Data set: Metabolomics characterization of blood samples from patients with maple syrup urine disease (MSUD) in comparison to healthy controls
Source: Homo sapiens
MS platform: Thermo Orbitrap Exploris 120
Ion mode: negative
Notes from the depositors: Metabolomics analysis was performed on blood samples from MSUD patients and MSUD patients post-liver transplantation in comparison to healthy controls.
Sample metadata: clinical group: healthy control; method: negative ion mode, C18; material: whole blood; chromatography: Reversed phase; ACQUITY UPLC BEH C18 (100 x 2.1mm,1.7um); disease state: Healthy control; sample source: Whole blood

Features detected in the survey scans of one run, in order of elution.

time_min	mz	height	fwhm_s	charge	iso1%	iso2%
2.56	873.496	2.5e5	8	-	-	-
2.56	739.512	2.1e5	8	-	-	-
2.56	491.374	2.0e5	3	-	-	-
2.56	580.325	1.9e5	3	-	-	-
2.56	596.334	1.8e5	3	-	-	-
2.56	214.019	1.5e5	9	-	-	-
2.56	161.046	1.3e5	7	-	-	-
2.56	727.610	1.3e5	1	-	-	-
2.56	715.567	1.3e5	7	-	-	-
2.56	147.019	1.2e5	14	-	-	-
2.56	414.252	9.6e4	3	-	-	-
2.56	539.506	8.2e4	2	-	-	-
2.56	602.383	8.2e4	3	-	-	-
2.56	772.478	6.8e4	8	-	-	-
2.56	387.273	6.4e5	4	-	-	-
2.56	690.399	2.5e5	3	-	-	-
2.56	66.010	2.3e5	153	-	-	-
2.56	899.512	1.6e5	6	-	-	-
2.56	747.517	1.5e5	5	-	-	-
2.56	877.524	1.5e5	5	-	-	-
2.56	507.329	1.5e5	3	-	-	-
2.56	121.016	1.4e5	195	-	-	-
2.56	886.577	7.6e4	2	-	-	-
2.57	389.291	3.3e5	6	1	27	-
2.57	343.266	2.7e5	4	-	-	-
2.57	713.496	1.3e5	3	-	-	-
2.57	559.471	1.2e5	2	-	-	-
2.57	650.404	7.4e4	4	-	-	-
2.57	816.467	6.9e4	2	-	-	-
2.57	70.563	6.7e4	3	-	-	-
2.57	800.472	2.4e5	9	1	70	-
2.57	255.249	2.0e5	5	-	-	-
2.57	610.373	2.0e5	4	-	-	-
2.57	712.493	1.5e5	4	-	-	-
2.57	712.440	1.4e5	3	-	-	-
2.57	716.570	8.8e4	2	-	-	-
2.58	585.352	4.0e5	3	-	-	-
2.58	669.362	1.9e5	3	-	-	-
2.58	522.321	1.8e5	6	-	-	-
2.58	745.467	8.9e4	3	-	-	-
2.58	135.895	8.4e4	12	-	-	-
2.58	805.506	7.4e4	2	-	-	-
2.58	651.370	6.9e4	3	-	-	-
2.58	173.082	5.5e4	17	-	-	-
2.58	778.596	2.7e5	2	1	35	-
2.58	854.519	2.2e5	11	1	68	-
2.58	873.569	1.2e5	5	-	-	-
2.58	552.463	1.1e5	2	-	-	-
2.58	548.336	1.1e5	3	-	-	-
2.58	680.414	1.0e5	1	-	-	-
2.58	608.393	8.0e4	1	-	-	-
2.58	235.979	5.8e4	3	-	-	-
2.59	506.325	4.0e5	4	-	-	-
2.59	856.498	3.9e5	15	-	-	-
2.59	789.530	2.9e5	7	1	46	-
2.59	558.333	1.1e5	3	-	-	-
2.59	388.277	1.1e5	5	-	-	-
2.59	798.492	1.0e5	7	-	-	-
2.59	804.612	1.0e5	2	-	-	-
2.59	417.338	1.0e5	3	-	-	-
2.59	510.320	8.7e4	3	-	-	-
2.59	852.503	8.0e4	7	-	-	-
2.59	451.379	7.4e4	2	-	-	-
2.59	664.381	2.3e5	3	1	40	-
2.59	508.341	2.0e5	4	1	49	-
2.59	586.355	1.1e5	4	-	-	-
2.59	607.382	9.1e4	6	-	-	-
2.59	870.620	7.6e4	10	-	-	-
2.59	774.493	7.4e4	8	-	-	-
2.59	760.477	7.0e4	6	-	-	-
2.59	96.020	6.8e4	12	-	-	-
2.59	521.385	6.1e4	2	-	-	-
2.59	888.561	2.9e5	13	1	69	-
2.59	573.453	2.1e5	9	-	-	-
2.59	800.509	1.3e5	12	-	-	-
2.59	816.504	1.0e5	8	-	-	-
2.59	281.230	9.2e4	2	-	-	-
2.59	196.025	7.6e4	3	-	-	-
2.59	453.395	6.2e4	2	-	-	-
2.60	785.481	1.7e5	9	-	-	-
2.60	716.414	8.7e4	3	-	-	-
2.60	105.017	6.5e5	2	-	-	-
2.60	886.579	1.3e5	11	-	-	-
2.60	356.263	1.2e5	2	-	-	-
2.60	822.613	1.0e5	7	-	-	-
2.60	312.823	7.9e4	19	-	-	-
2.60	614.383	7.7e4	2	-	-	-
2.60	592.362	7.6e4	3	-	-	-
2.60	97.168	7.5e4	5	-	-	-
2.60	157.123	7.4e4	14	-	-	-
2.61	594.342	6.4e5	3	1	48	-
2.61	282.244	2.0e5	3	-	-	-
2.61	558.401	7.8e4	3	-	-	-
2.61	84.724	6.7e4	6	-	-	-
2.61	606.378	2.4e5	6	-	-	-
2.61	846.550	1.8e5	7	-	-	-
2.61	560.336	1.5e5	3	-	-	-
2.61	857.538	1.3e5	20	-	-	-
2.61	644.393	8.8e4	2	-	-	-
2.61	746.496	6.6e4	3	-	-	-
2.62	872.493	4.0e5	9	-	-	-
2.62	903.543	2.6e5	5	-	-	-
2.62	875.547	6.8e4	10	-	-	-
2.62	303.233	5.8e4	4	-	-	-
2.62	367.358	8.1e4	2	-	-	-
2.63	105.017	6.6e5	1	-	-	-
2.63	495.406	3.3e5	5	1	34	-
2.63	788.505	2.6e5	13	-	-	-
2.63	355.285	6.5e4	5	-	-	-
2.63	914.576	5.9e4	4	-	-	-
2.63	866.514	5.6e4	2	-	-	-
2.63	327.291	5.3e4	3	-	-	-
2.63	343.285	4.5e5	3	1	26	-
2.63	347.280	4.1e5	4	1	26	-
2.63	933.535	1.7e5	9	1	60	-
2.63	708.446	1.0e5	5	-	-	-
2.63	421.369	9.4e4	5	-	-	-
2.63	659.493	8.3e4	6	-	-	-
2.63	577.484	7.9e4	10	-	-	-
2.63	393.294	7.4e4	9	-	-	-
2.63	163.037	5.8e4	1	-	-	-
2.63	863.566	5.4e4	6	-	-	-
2.64	505.332	2.4e5	4	1	26	-
2.64	890.576	2.2e5	7	1	53	-
2.64	821.566	2.1e5	12	-	-	-
2.64	557.515	1.8e5	3	1	38	-
2.64	635.073	1.0e5	3	-	-	-
2.64	580.362	9.3e4	4	-	-	-
2.64	370.296	8.6e4	3	-	-	-
2.64	746.514	2.4e5	13	-	-	-
2.64	856.534	2.4e5	17	-	-	-
2.64	594.378	2.1e5	4	1	37	-
2.64	329.270	1.7e5	5	-	-	-
2.64	521.421	1.4e5	7	-	-	-
2.64	520.351	1.2e5	4	-	-	-
2.64	530.325	1.0e5	3	-	-	-
2.64	451.343	8.5e4	2	-	-	-
2.64	341.196	8.4e4	7	-	-	-
2.64	901.598	7.9e4	9	-	-	-
2.64	121.030	7.4e4	10	-	-	-
2.64	763.576	6.7e4	10	-	-	-
2.64	608.393	6.5e4	3	-	-	-
2.64	71.014	5.7e4	5	-	-	-
2.64	902.540	4.0e5	6	-	-	-
2.64	787.476	1.0e5	4	-	-	-
2.64	646.409	8.8e4	8	-	-	-
2.64	612.367	7.8e4	4	-	-	-
2.64	503.411	6.2e4	5	-	-	-
2.64	452.315	6.1e4	1	-	-	-
2.64	173.118	5.3e4	6	-	-	-
2.65	789.509	1.2e5	13	-	-	-
2.65	333.280	1.1e5	2	-	-	-
2.65	794.548	9.2e4	7	-	-	-
2.65	880.497	7.9e4	15	-	-	-
2.65	668.393	7.9e4	5	-	-	-
2.65	887.582	6.3e4	9	-	-	-
2.65	220.960	5.3e4	8	-	-	-
2.66	90.955	3.0e5	11	-	-	-
2.66	900.595	1.5e5	13	-	-	-
2.66	359.296	1.4e5	3	-	-	-
2.66	91.067	1.3e5	10	-	-	-
2.66	847.554	1.1e5	6	-	-	-
2.66	441.250	1.1e5	3	-	-	-
2.66	876.560	7.9e4	6	-	-	-
2.66	89.398	7.9e4	10	-	-	-
2.66	298.283	7.9e4	14	-	-	-
2.66	801.512	6.9e4	6	-	-	-
2.66	566.383	6.7e4	3	-	-	-
2.66	381.229	5.9e4	2	-	-	-
2.66	824.508	5.3e4	6	-	-	-
2.66	703.456	5.0e5	6	1	43	-
2.66	441.395	1.6e5	3	1	24	-
2.66	451.379	8.7e4	8	-	-	-
2.66	545.344	6.6e4	4	-	-	-
2.66	325.275	6.2e4	5	-	-	-
2.67	658.490	1.6e5	6	-	-	-
2.67	295.264	4.5e5	7	1	23	-
2.67	720.498	2.9e5	7	-	-	-
2.67	883.517	9.1e4	12	-	-	-
2.67	508.350	6.4e4	10	-	-	-
2.68	479.374	4.6e5	3	1	28	-
2.68	729.472	1.6e5	9	-	-	-
2.68	861.501	9.4e4	3	-	-	-
2.68	862.507	9.3e4	4	-	-	-
2.68	622.409	8.8e4	5	-	-	-
2.68	542.370	7.7e4	4	-	-	-
2.68	546.318	6.6e4	3	-	-	-
2.68	196.025	5.7e4	2	-	-	-
2.68	822.570	1.2e5	12	-	-	-
2.68	634.409	6.4e4	2	-	-	-
2.68	845.507	7.0e5	3	1	77	23
2.68	874.544	1.2e5	12	-	-	-
2.68	576.367	1.1e5	5	-	-	-
2.68	409.369	9.4e4	6	-	-	-
2.68	887.686	7.4e4	9	-	-	-
2.68	562.352	6.5e4	6	-	-	-
2.68	92.837	5.5e4	6	-	-	-
2.69	882.514	1.7e5	8	-	-	-
2.69	450.316	6.2e4	8	-	-	-
2.69	525.380	5.9e4	3	-	-	-
2.69	163.037	5.5e4	5	-	-	-
2.69	819.488	5.4e4	4	-	-	-
2.69	539.396	5.3e4	2	-	-	-
2.69	544.341	1.8e5	6	-	-	-
2.69	721.501	1.3e5	8	-	-	-
2.69	204.018	1.1e5	9	-	-	-
2.69	173.955	7.3e4	10	-	-	-
2.69	933.725	6.3e4	3	-	-	-
2.70	590.383	3.9e5	4	1	41	-
2.70	165.041	2.5e5	4	-	-	-
2.70	92.726	1.3e5	7	-	-	-
2.70	255.241	6.2e4	3	-	-	-
2.70	596.394	6.0e4	4	-	-	-
2.70	837.538	1.1e5	5	-	-	-
2.71	407.301	6.7e4	8	-	-	-
2.71	729.178	5.5e4	2	-	-	-
2.71	449.313	2.3e5	56	-	-	-
2.71	205.014	1.3e5	9	-	-	-
2.71	795.551	6.5e4	6	-	-	-
2.71	555.442	5.3e4	7	-	-	-
2.72	860.527	3.5e5	10	1	46	-
2.72	778.561	2.6e5	10	1	46	-
2.72	118.036	5.3e4	4	-	-	-
2.72	473.327	9.0e4	4	-	-	-
2.72	736.477	6.7e4	5	-	-	-
2.73	768.482	2.2e5	14	-	-	-
2.73	413.306	1.8e5	4	1	29	-
2.73	792.576	7.0e5	11	1	47	-
2.73	885.530	9.6e4	8	-	-	-
2.73	771.481	6.3e4	8	-	-	-
2.73	245.984	6.0e4	9	-	-	-
2.73	397.369	2.1e5	3	1	32	-
2.73	775.562	8.9e4	3	-	-	-
2.73	435.348	8.8e4	5	-	-	-
2.73	773.544	7.4e4	3	-	-	-
2.74	568.399	1.9e5	3	1	38	-
2.74	857.501	1.9e5	14	-	-	-
2.74	851.575	1.4e5	7	-	-	-
2.74	568.495	1.2e5	5	-	-	-
2.74	769.486	1.0e5	7	-	-	-
2.74	386.328	1.0e5	3	-	-	-
2.74	370.278	7.6e4	4	-	-	-
2.74	133.031	7.0e4	10	-	-	-
2.74	476.346	5.4e4	2	-	-	-
2.74	838.524	2.6e5	13	-	-	-
2.74	397.332	1.2e5	6	-	-	-
2.74	393.374	9.1e4	9	-	-	-
2.74	554.383	7.7e4	3	-	-	-
2.74	933.590	6.6e4	4	-	-	-
2.75	831.523	4.0e5	8	-	-	-
2.75	794.498	2.1e5	11	-	-	-
2.75	592.396	5.5e4	4	-	-	-
2.75	478.362	5.7e4	4	-	-	-
2.76	671.466	6.7e5	8	-	-	-
2.76	93.846	1.7e5	12	-	-	-
2.76	369.301	1.4e5	3	-	-	-
2.76	730.468	9.6e4	9	-	-	-
2.76	619.418	9.0e4	5	-	-	-
2.76	892.591	8.8e4	6	1	71	-
2.76	727.456	7.3e4	9	-	-	-
2.76	554.479	6.2e4	5	-	-	-
2.76	94.397	5.8e4	7	-	-	-
2.76	415.322	5.6e4	4	-	-	-
2.76	594.511	1.5e5	7	-	-	-
2.76	932.587	1.4e5	6	-	-	-
2.76	94.286	1.3e5	7	-	-	-
2.76	794.583	1.1e5	11	-	-	-
2.76	836.557	1.1e5	4	-	-	-
2.76	926.610	1.0e5	10	-	-	-
2.76	634.373	6.4e4	2	-	-	-
2.77	580.495	1.1e5	5	-	-	-
2.77	93.957	7.7e4	12	-	-	-
2.77	618.414	2.9e5	4	-	-	-
2.77	622.373	2.1e5	4	1	37	-
2.77	847.582	1.6e5	8	-	-	-
2.77	673.472	8.3e4	9	-	-	-
2.77	407.310	6.7e4	10	-	-	-
2.77	828.540	5.9e4	11	-	-	-
2.77	453.395	5.4e4	2	-	-	-
2.77	495.369	5.2e4	3	-	-	-
2.78	785.516	7.0e4	7	-	-	-
2.78	367.358	3.8e5	9	1	28	-
2.78	575.468	1.5e5	12	-	-	-
2.78	652.420	7.1e4	4	-	-	-
2.78	816.576	6.8e4	3	-	-	-
2.78	927.613	6.2e4	6	-	-	-
2.78	173.118	5.3e4	2	-	-	-
2.79	846.614	7.1e5	13	1	24	-
2.79	747.501	6.0e5	8	-	-	-
2.79	672.469	3.2e5	8	-	-	-
2.79	572.372	2.3e5	4	1	31	-
2.79	884.529	2.1e5	15	-	-	-
2.79	286.273	1.4e5	2	-	-	-
2.79	630.558	1.3e5	5	-	-	-
2.79	856.570	1.0e5	4	-	-	-
2.79	912.595	9.3e4	9	-	-	-
2.79	571.469	8.1e4	5	-	-	-
2.79	595.513	7.3e4	9	-	-	-
2.79	157.087	7.1e4	29	-	-	-
2.79	171.139	6.2e4	7	-	-	-
2.79	743.543	6.9e5	16	-	-	-
2.79	835.554	4.8e5	8	-	-	-
2.79	874.581	4.8e5	11	-	-	-
2.79	840.540	4.1e5	8	1	51	-
2.79	832.534	3.3e5	7	-	-	-
2.79	774.521	2.0e5	6	-	-	-
2.79	479.338	1.3e5	3	-	-	-
2.79	118.016	1.2e5	88	-	-	-
2.79	112.015	1.2e5	38	-	-	-
2.79	549.453	1.1e5	11	-	-	-
2.79	615.539	9.7e4	2	-	-	-
2.79	630.414	9.5e4	2	-	-	-
2.79	795.501	9.3e4	9	-	-	-
2.79	135.895	7.5e4	8	-	-	-
2.79	173.046	7.3e4	3	-	-	-
2.79	459.226	6.7e4	2	-	-	-
2.79	802.524	5.7e4	6	-	-	-
2.79	171.066	5.4e4	2	-	-	-
2.80	70.816	6.5e5	4	-	-	-
2.80	493.354	3.1e5	4	1	36	-
2.80	343.285	3.0e5	5	-	-	-
2.80	381.241	1.9e5	3	-	-	-
2.80	70.816	1.4e5	4	-	-	-
2.80	839.527	1.4e5	13	-	-	-
2.80	861.569	1.3e5	9	-	-	-
2.80	71.067	1.1e5	3	-	-	-
2.80	893.539	1.0e5	8	-	-	-
2.80	589.518	9.7e4	2	-	-	-
2.80	593.552	7.5e4	3	-	-	-
2.80	852.544	6.1e4	7	-	-	-
2.80	345.282	6.0e5	5	1	24	-
2.80	388.292	4.1e5	4	1	15	33
2.80	629.555	3.4e5	3	-	-	-
2.80	539.505	1.9e5	4	1	44	-
2.80	729.626	1.4e5	4	1	44	-
2.80	344.285	1.3e5	4	-	-	-
2.80	368.242	9.9e4	3	-	-	-
2.80	666.436	9.7e4	4	-	-	-
2.80	782.498	6.7e4	7	-	-	-
2.80	576.472	6.4e4	9	-	-	-
2.81	203.082	6.4e5	59	1	15	-
2.81	605.406	3.3e5	3	1	40	-
2.81	858.549	2.9e5	8	1	52	-
2.81	351.252	2.9e5	4	1	24	-
2.81	383.190	1.9e5	3	-	-	-
2.81	866.519	1.2e5	9	-	-	-
2.81	115.021	8.9e4	24	-	-	-
2.81	820.563	7.8e4	5	-	-	-
2.81	744.602	7.7e4	1	-	-	-
2.81	875.585	2.9e5	9	-	-	-
2.81	860.565	2.5e5	9	-	-	-
2.81	744.545	2.3e5	11	-	-	-
2.81	403.306	1.6e5	6	-	-	-
2.81	79.614	1.4e5	11	-	-	-
2.81	418.326	1.2e5	5	-	-	-
2.81	930.569	1.0e5	8	-	-	-
2.81	335.296	9.5e4	4	-	-	-
2.81	756.482	9.2e4	8	-	-	-
2.81	687.579	8.9e4	4	-	-	-
2.81	911.565	8.2e4	8	1	54	-
2.81	852.610	7.4e4	3	-	-	-
2.81	836.509	6.0e4	6	-	-	-
2.81	775.527	5.6e4	4	-	-	-
2.81	79.726	5.3e4	9	-	-	-
2.82	771.501	4.4e5	14	-	-	-
2.82	852.576	3.4e5	8	-	-	-
2.82	784.513	2.1e5	8	-	-	-
2.82	433.333	1.7e5	4	1	45	-
2.82	550.352	1.3e5	3	-	-	-
2.82	851.540	1.0e5	8	-	-	-
2.82	553.375	8.7e4	4	-	-	-
2.82	226.128	7.5e4	16	-	-	-
2.82	918.543	7.3e4	2	-	-	-
2.82	826.523	7.2e4	12	-	-	-
2.82	854.583	7.2e4	6	-	-	-
2.82	451.343	7.0e4	3	-	-	-
2.82	92.289	6.2e4	9	-	-	-
2.82	212.979	5.7e4	2	-	-	-
2.82	165.041	3.8e5	2	-	-	-
2.82	407.301	8.5e4	11	-	-	-
2.82	417.322	4.2e5	5	-	-	-
2.82	833.538	1.9e5	7	-	-	-
2.82	221.082	9.3e4	12	-	-	-
2.82	735.566	6.9e4	2	-	-	-
2.82	163.037	6.8e4	12	-	-	-
2.83	406.308	4.3e5	79	1	13	-
2.83	832.598	2.5e5	11	-	-	-
2.83	714.472	1.2e5	9	1	36	-
2.83	758.498	9.1e4	13	-	-	-
2.83	792.553	7.6e4	9	-	-	-
2.83	779.594	6.5e4	8	-	-	-
2.83	796.514	7.4e5	18	1	58	-
2.83	846.550	6.5e5	7	1	51	-
2.83	873.569	1.7e5	11	-	-	-
2.83	922.579	1.3e5	7	-	-	-
2.83	867.522	7.4e4	8	-	-	-
2.83	564.367	6.3e4	2	-	-	-
2.83	495.369	6.0e4	2	-	-	-
2.83	284.282	5.9e4	4	-	-	-
2.83	125.900	5.9e4	2	-	-	-
